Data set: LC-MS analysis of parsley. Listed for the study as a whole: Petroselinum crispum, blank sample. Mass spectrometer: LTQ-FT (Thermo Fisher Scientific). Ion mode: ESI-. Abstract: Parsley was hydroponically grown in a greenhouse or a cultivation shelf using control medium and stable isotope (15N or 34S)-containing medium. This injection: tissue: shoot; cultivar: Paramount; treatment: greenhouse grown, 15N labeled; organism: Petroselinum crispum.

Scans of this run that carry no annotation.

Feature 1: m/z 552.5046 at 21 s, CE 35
	mass=148.0302 h=0.63
	mass=180.0604 h=0.73
	mass=180.0710 h=0.62
	mass=198.0176 h=1.00
	mass=281.3451 h=0.68
	mass=283.3419 h=0.69
	mass=286.1759 h=0.84
	mass=394.7333 h=0.67
	mass=406.7814 h=0.74
	mass=454.3825 h=0.75
	mass=459.7039 h=0.79
	mass=467.4831 h=0.91
	mass=467.5306 h=0.75
	mass=467.7099 h=0.72
	mass=480.2084 h=0.64
	mass=531.0220 h=0.76

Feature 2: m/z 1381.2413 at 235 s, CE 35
	mass=612.2269 h=0.58
	mass=648.4837 h=0.58
	mass=648.9357 h=0.53
	mass=649.8804 h=0.47
	mass=707.6733 h=0.43
	mass=850.1826 h=0.42
	mass=1218.1561 h=0.71
	mass=1266.5836 h=0.42
	mass=1266.9674 h=0.54
	mass=1378.8994 h=0.47
	mass=1381.2449 h=1.00

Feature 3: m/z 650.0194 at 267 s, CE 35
	mass=174.7847 h=0.53
	mass=174.7943 h=0.55
	mass=221.0046 h=0.79
	mass=249.0095 h=0.52
	mass=321.1211 h=0.58
	mass=392.1671 h=0.62
	mass=438.4323 h=0.56
	mass=455.6550 h=0.67
	mass=455.8558 h=0.54
	mass=480.2647 h=0.54
	mass=480.4046 h=0.85
	mass=526.1204 h=0.55
	mass=552.3549 h=0.60
	mass=552.7488 h=1.00
	mass=564.4371 h=0.62
	mass=581.3295 h=0.67
	mass=589.5222 h=0.81
	mass=589.5977 h=0.57
	mass=638.2802 h=0.72

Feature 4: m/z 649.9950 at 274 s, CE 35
	mass=192.8948 h=0.54
	mass=381.1100 h=0.53
	mass=406.4647 h=0.75
	mass=459.2318 h=0.36
	mass=459.2892 h=1.00
	mass=459.3925 h=0.52
	mass=486.5161 h=0.38
	mass=526.2354 h=0.55
	mass=548.2100 h=0.44
	mass=548.4842 h=0.46
	mass=611.6825 h=0.46

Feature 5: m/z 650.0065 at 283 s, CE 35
	mass=181.0174 h=0.30
	mass=408.0789 h=0.32
	mass=468.3523 h=0.32
	mass=480.4472 h=1.00
	mass=513.1389 h=0.39
	mass=513.2485 h=0.30
	mass=526.2140 h=0.91
	mass=536.9150 h=0.45
	mass=537.1755 h=0.34
	mass=537.3286 h=0.27
	mass=569.1253 h=0.39
	mass=581.6083 h=0.90
	mass=614.2551 h=0.42
	mass=628.3926 h=0.45
	mass=628.5443 h=0.48

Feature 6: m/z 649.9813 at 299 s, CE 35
	mass=178.0138 h=0.32
	mass=217.2287 h=0.45
	mass=219.7656 h=0.35
	mass=296.2467 h=0.47
	mass=296.3689 h=0.34
	mass=502.2760 h=1.00
	mass=525.9919 h=0.55
	mass=554.0793 h=0.44
	mass=561.9295 h=0.54
	mass=564.5161 h=0.62
	mass=564.9659 h=0.36
	mass=581.8401 h=0.43
	mass=641.7826 h=0.34
	mass=642.2568 h=0.34

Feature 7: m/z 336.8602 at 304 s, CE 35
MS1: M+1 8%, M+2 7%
	mass=190.9285 h=0.63
	mass=262.8583 h=0.12
	mass=292.8686 h=1.00

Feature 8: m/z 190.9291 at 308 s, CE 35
	mass=146.9386 h=1.00
	mass=173.0454 h=0.04

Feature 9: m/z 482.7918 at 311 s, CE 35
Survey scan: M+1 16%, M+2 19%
	mass=132.1556 h=0.64
	mass=134.1739 h=0.44
	mass=135.9756 h=0.50
	mass=140.8344 h=0.47
	mass=151.0141 h=0.39
	mass=158.0756 h=0.41
	mass=190.7855 h=0.40
	mass=190.8516 h=0.40
	mass=191.9618 h=0.37
	mass=315.7164 h=1.00
	mass=329.9190 h=0.59
	mass=329.9947 h=0.52
	mass=353.7650 h=0.37
	mass=367.7353 h=0.49
	mass=367.7522 h=0.54
	mass=382.7095 h=0.50
	mass=382.8206 h=0.37
	mass=384.7814 h=0.37
	mass=392.2599 h=0.37
	mass=415.2415 h=0.37
	mass=415.2717 h=0.39
	mass=448.0206 h=0.97
	mass=480.4841 h=0.38

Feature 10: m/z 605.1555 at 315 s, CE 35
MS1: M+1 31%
	mass=157.8354 h=0.33
	mass=157.8529 h=0.33
	mass=157.8713 h=0.41
	mass=161.0444 h=0.52
	mass=161.0669 h=0.37
	mass=165.1019 h=0.42
	mass=166.2020 h=0.36
	mass=183.8147 h=0.36
	mass=183.8230 h=0.47
	mass=183.8296 h=0.32
	mass=190.1728 h=0.33
	mass=193.8763 h=0.33
	mass=234.8954 h=0.35
	mass=234.9265 h=0.46
	mass=234.9621 h=0.45
	mass=235.0995 h=0.90
	mass=257.9077 h=0.44
	mass=289.8488 h=0.56
	mass=327.9749 h=0.35
	mass=328.0385 h=0.36
	mass=328.0681 h=0.47
	mass=328.1271 h=0.37
	mass=409.2942 h=0.38
	mass=409.3617 h=0.47
	mass=442.0742 h=0.35
	mass=463.3891 h=0.40
	mass=502.1691 h=0.34
	mass=502.2549 h=1.00
	mass=502.3063 h=0.51
	mass=525.5502 h=0.37
	mass=552.7358 h=0.44

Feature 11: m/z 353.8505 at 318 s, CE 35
	mass=92.9352 h=0.28
	mass=117.9253 h=0.24
	mass=141.9085 h=0.26
	mass=162.0417 h=0.33
	mass=228.0150 h=0.25
	mass=239.8680 h=0.36
	mass=263.8875 h=0.29
	mass=281.1630 h=0.32
	mass=307.0818 h=1.00

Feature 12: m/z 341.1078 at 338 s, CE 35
	mass=81.0619 h=0.24
	mass=88.0608 h=0.20
	mass=89.0641 h=0.30
	mass=100.8575 h=0.22
	mass=116.1244 h=0.24
	mass=120.9804 h=0.22
	mass=126.9453 h=0.37
	mass=144.0933 h=0.23
	mass=189.9642 h=0.21
	mass=189.9959 h=0.29
	mass=214.7587 h=0.22
	mass=242.2502 h=0.28
	mass=254.9879 h=0.24
	mass=255.0076 h=0.22
	mass=290.7903 h=0.41
	mass=291.7391 h=0.26
	mass=296.8465 h=1.00

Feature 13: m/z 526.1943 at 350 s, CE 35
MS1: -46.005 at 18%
	mass=168.9173 h=0.37
	mass=204.9877 h=0.47
	mass=275.0511 h=0.36
	mass=275.0652 h=0.35
	mass=280.7549 h=0.45
	mass=282.8309 h=0.44
	mass=334.6766 h=0.40
	mass=367.7349 h=0.58
	mass=367.8103 h=0.48
	mass=379.6818 h=0.55
	mass=379.8174 h=0.62
	mass=380.9875 h=0.54
	mass=406.7172 h=0.42
	mass=406.7866 h=0.57
	mass=442.0580 h=0.40
	mass=453.9543 h=0.66
	mass=453.9999 h=0.60
	mass=454.0789 h=0.44
	mass=521.4552 h=1.00

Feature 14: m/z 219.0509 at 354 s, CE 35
	mass=59.0069 h=0.44
	mass=72.0377 h=0.47
	mass=75.0192 h=0.43
	mass=75.0262 h=0.37
	mass=75.0290 h=0.37
	mass=75.0708 h=0.44
	mass=80.8709 h=0.42
	mass=103.0540 h=0.37
	mass=114.9964 h=0.48
	mass=116.9499 h=0.36
	mass=116.9618 h=0.43
	mass=122.1574 h=0.59
	mass=130.8913 h=0.77
	mass=133.0463 h=0.35
	mass=133.0499 h=0.47
	mass=137.0610 h=0.43
	mass=137.0794 h=0.52
	mass=143.0566 h=0.39
	mass=143.0635 h=0.38
	mass=147.9920 h=0.60
	mass=148.0137 h=0.38
	mass=148.0255 h=0.51
	mass=152.9356 h=0.38
	mass=153.9324 h=0.40
	mass=153.9465 h=0.59
	mass=163.8817 h=0.54
	mass=163.9288 h=0.43
	mass=174.1918 h=0.47
	mass=174.2193 h=0.48
	mass=174.8789 h=1.00
	mass=178.9347 h=0.35
	mass=178.9686 h=0.47
	mass=191.7957 h=0.45
	mass=194.1976 h=0.35
	mass=198.1421 h=0.73
	mass=215.9318 h=0.50

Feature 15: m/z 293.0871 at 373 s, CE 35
	mass=72.0066 h=0.47
	mass=72.0131 h=0.70
	mass=88.9435 h=0.68
	mass=88.9474 h=0.58
	mass=161.0355 h=0.51
	mass=161.0511 h=0.61
	mass=220.9099 h=0.86
	mass=230.2101 h=0.69
	mass=230.2769 h=0.74
	mass=269.0614 h=1.00

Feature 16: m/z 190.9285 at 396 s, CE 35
	mass=146.9386 h=1.00

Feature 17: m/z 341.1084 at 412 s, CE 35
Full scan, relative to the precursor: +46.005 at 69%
	mass=106.9500 h=0.38
	mass=125.0765 h=0.36
	mass=125.0867 h=0.41
	mass=128.9831 h=0.43
	mass=128.9890 h=0.39
	mass=129.0151 h=0.66
	mass=129.0212 h=0.53
	mass=144.9660 h=0.43
	mass=154.1969 h=0.36
	mass=155.8412 h=0.42
	mass=155.8511 h=0.75
	mass=162.1206 h=0.38
	mass=162.1268 h=0.47
	mass=189.1669 h=0.50
	mass=189.1820 h=0.36
	mass=210.0934 h=0.49
	mass=211.8300 h=0.39
	mass=211.9065 h=0.38
	mass=230.2057 h=0.39
	mass=230.2167 h=0.63
	mass=277.1002 h=0.37
	mass=279.6896 h=0.37
	mass=279.7486 h=0.35
	mass=293.0907 h=0.38
	mass=293.1130 h=0.54
	mass=312.3202 h=0.49
	mass=312.3619 h=0.59
	mass=314.6689 h=0.37
	mass=315.0644 h=0.57
	mass=334.8548 h=1.00

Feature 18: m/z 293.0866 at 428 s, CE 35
	mass=75.9533 h=0.44
	mass=77.9108 h=0.73
	mass=89.8715 h=0.51
	mass=89.8758 h=0.44
	mass=91.0877 h=0.51
	mass=93.9322 h=0.48
	mass=94.9374 h=0.43
	mass=94.9442 h=0.51
	mass=105.1166 h=0.43
	mass=168.0804 h=1.00
	mass=184.0853 h=0.65
	mass=184.0939 h=0.44
	mass=261.9216 h=0.49
	mass=278.0327 h=0.53
	mass=286.8926 h=0.51

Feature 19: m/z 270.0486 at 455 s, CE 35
	mass=64.0178 h=0.08
	mass=77.0096 h=0.07
	mass=79.0432 h=0.07
	mass=79.0459 h=0.07
	mass=81.0228 h=0.11
	mass=85.9251 h=0.06
	mass=94.9150 h=0.08
	mass=94.9184 h=0.08
	mass=97.9288 h=0.08
	mass=97.9366 h=0.08
	mass=102.0412 h=0.06
	mass=107.9157 h=0.07
	mass=107.9248 h=0.09
	mass=128.9472 h=0.07
	mass=129.8648 h=0.07
	mass=129.8711 h=0.07
	mass=135.1324 h=0.09
	mass=135.1512 h=0.08
	mass=148.9212 h=0.07
	mass=148.9376 h=0.12
	mass=162.9650 h=0.07
	mass=179.1331 h=0.09
	mass=200.0912 h=0.07
	mass=200.1004 h=0.12
	mass=200.2023 h=0.06
	mass=201.0559 h=0.26
	mass=217.1870 h=0.08
	mass=217.2240 h=0.08
	mass=225.0556 h=1.00
	mass=225.8942 h=0.10
	mass=225.9145 h=0.16
	mass=225.9287 h=0.13
	mass=226.0579 h=0.20
	mass=226.0677 h=0.07
	mass=249.7408 h=0.09

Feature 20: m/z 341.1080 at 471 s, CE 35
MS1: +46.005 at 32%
	mass=98.0501 h=0.49
	mass=107.0322 h=0.29
	mass=140.8283 h=0.33
	mass=140.8465 h=0.40
	mass=140.8539 h=0.26
	mass=153.0019 h=0.35
	mass=174.9725 h=0.29
	mass=177.9059 h=0.29
	mass=181.1390 h=0.40
	mass=191.9273 h=0.41
	mass=191.9470 h=0.28
	mass=197.0991 h=0.27
	mass=197.8763 h=0.46
	mass=197.9013 h=0.29
	mass=209.2661 h=0.32
	mass=256.2439 h=0.42
	mass=256.2948 h=0.38
	mass=307.8880 h=0.26
	mass=334.8531 h=1.00

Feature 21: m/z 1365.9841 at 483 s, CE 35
	mass=381.0509 h=1.00
	mass=383.3134 h=0.23
	mass=525.6660 h=0.40
	mass=525.8021 h=0.26
	mass=525.9307 h=0.44
	mass=537.9913 h=0.25
	mass=552.3983 h=0.29
	mass=557.6159 h=0.58
	mass=608.5909 h=0.28
	mass=649.8386 h=0.35
	mass=736.4322 h=0.29
	mass=736.8537 h=0.30
	mass=775.1050 h=0.25
	mass=775.2351 h=0.27
	mass=1004.5580 h=0.70
	mass=1075.1069 h=0.25
	mass=1075.4048 h=0.40
	mass=1075.6294 h=0.31
	mass=1246.0341 h=0.40
	mass=1252.2571 h=0.26

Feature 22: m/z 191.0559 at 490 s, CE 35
	mass=54.7533 h=0.04
	mass=61.3140 h=0.05
	mass=61.4262 h=0.04
	mass=84.4173 h=0.05
	mass=93.2134 h=0.04
	mass=99.2270 h=0.04
	mass=102.1538 h=0.04
	mass=122.7704 h=0.05
	mass=136.7878 h=0.05
	mass=146.9387 h=1.00

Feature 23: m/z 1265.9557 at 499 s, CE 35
	mass=379.0429 h=0.63
	mass=379.1224 h=0.88
	mass=381.0420 h=1.00
	mass=536.7733 h=0.63
	mass=536.8305 h=0.59
	mass=543.2403 h=0.49
	mass=736.5261 h=0.43
	mass=1042.1699 h=0.59
	mass=1042.4856 h=0.42
	mass=1042.6492 h=0.57

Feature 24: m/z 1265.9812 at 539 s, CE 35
	mass=480.4787 h=0.53
	mass=489.3924 h=0.51
	mass=552.6093 h=0.51
	mass=647.4891 h=0.62
	mass=649.6031 h=0.40
	mass=650.0999 h=0.41
	mass=661.9067 h=0.41
	mass=1144.8925 h=0.51
	mass=1150.5894 h=0.48
	mass=1151.8994 h=0.44
	mass=1152.0886 h=0.44
	mass=1152.3529 h=0.41
	mass=1152.7327 h=0.44
	mass=1155.5769 h=0.42
	mass=1156.4615 h=0.44
	mass=1227.6996 h=1.00
	mass=1228.7070 h=0.47

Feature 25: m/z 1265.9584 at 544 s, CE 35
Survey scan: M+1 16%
	mass=341.8189 h=0.39
	mass=341.9273 h=0.38
	mass=381.0320 h=0.94
	mass=409.2282 h=0.36
	mass=412.1425 h=0.35
	mass=412.2408 h=0.31
	mass=412.2997 h=0.32
	mass=502.2722 h=1.00
	mass=534.3511 h=0.32
	mass=534.3942 h=0.34
	mass=534.5736 h=0.34
	mass=581.4435 h=0.35
	mass=589.0933 h=0.33
	mass=686.9913 h=0.38
	mass=687.9634 h=0.37
	mass=690.3092 h=0.32
	mass=690.8085 h=0.57
	mass=690.8826 h=0.51
	mass=784.4677 h=0.32
	mass=982.4196 h=0.45

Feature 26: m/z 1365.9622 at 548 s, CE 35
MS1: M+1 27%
	mass=409.2263 h=0.40
	mass=439.8116 h=0.43
	mass=439.8658 h=0.40
	mass=458.1091 h=0.54
	mass=500.0237 h=0.37
	mass=526.1548 h=0.82
	mass=552.5117 h=0.74
	mass=570.9608 h=0.38
	mass=571.0447 h=0.35
	mass=571.5128 h=0.45
	mass=602.5076 h=0.45
	mass=613.1658 h=0.37
	mass=614.0532 h=0.39
	mass=666.6832 h=0.37
	mass=725.9049 h=0.40
	mass=728.4582 h=0.44
	mass=728.5622 h=0.43
	mass=788.8729 h=0.63
	mass=789.2341 h=0.50
	mass=797.2305 h=0.40
	mass=797.7657 h=0.37
	mass=818.0023 h=0.38
	mass=891.6816 h=0.35
	mass=892.0709 h=0.65
	mass=892.7661 h=0.51
	mass=913.9388 h=0.52
	mass=914.6513 h=0.55
	mass=1103.6089 h=0.38
	mass=1104.5055 h=0.66
	mass=1104.9246 h=1.00
	mass=1225.5568 h=0.47
	mass=1226.3732 h=0.44
	mass=1264.9287 h=0.41
	mass=1265.6326 h=0.36
	mass=1266.0361 h=0.44
	mass=1266.7687 h=0.71

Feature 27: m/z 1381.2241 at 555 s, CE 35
	mass=381.0397 h=1.00
	mass=409.0734 h=0.44
	mass=441.8853 h=0.40
	mass=502.8139 h=0.39
	mass=626.5671 h=0.54
	mass=734.6464 h=0.42
	mass=735.0984 h=0.44
	mass=735.3202 h=0.38
	mass=812.8668 h=0.39
	mass=849.2685 h=0.56
	mass=980.3477 h=0.97
	mass=1226.6440 h=0.38
	mass=1227.7581 h=0.69
	mass=1276.6707 h=0.42
	mass=1308.6832 h=0.58

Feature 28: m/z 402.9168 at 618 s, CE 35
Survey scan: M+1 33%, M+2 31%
	mass=288.9364 h=1.00

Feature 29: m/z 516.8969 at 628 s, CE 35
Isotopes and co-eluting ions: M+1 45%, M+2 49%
	mass=144.0230 h=0.21
	mass=144.0272 h=0.24
	mass=155.9760 h=0.24
	mass=208.8506 h=0.26
	mass=208.8915 h=0.22
	mass=208.9016 h=0.21
	mass=236.1674 h=0.21
	mass=236.2764 h=0.21
	mass=260.0746 h=0.28
	mass=260.1010 h=0.20
	mass=261.1166 h=0.27
	mass=261.1849 h=0.29
	mass=261.2292 h=0.20
	mass=274.9253 h=0.32
	mass=291.9285 h=0.25
	mass=292.0271 h=0.22
	mass=334.8481 h=0.67
	mass=349.9115 h=0.25
	mass=402.9157 h=1.00
	mass=441.9571 h=0.25
	mass=447.9622 h=0.29
	mass=456.7779 h=0.22
	mass=456.8239 h=0.24
	mass=478.0945 h=0.32
	mass=496.3724 h=0.22
	mass=496.4865 h=0.23
	mass=496.5354 h=0.34

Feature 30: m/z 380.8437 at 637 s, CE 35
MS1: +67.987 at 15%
	mass=296.8822 h=1.00
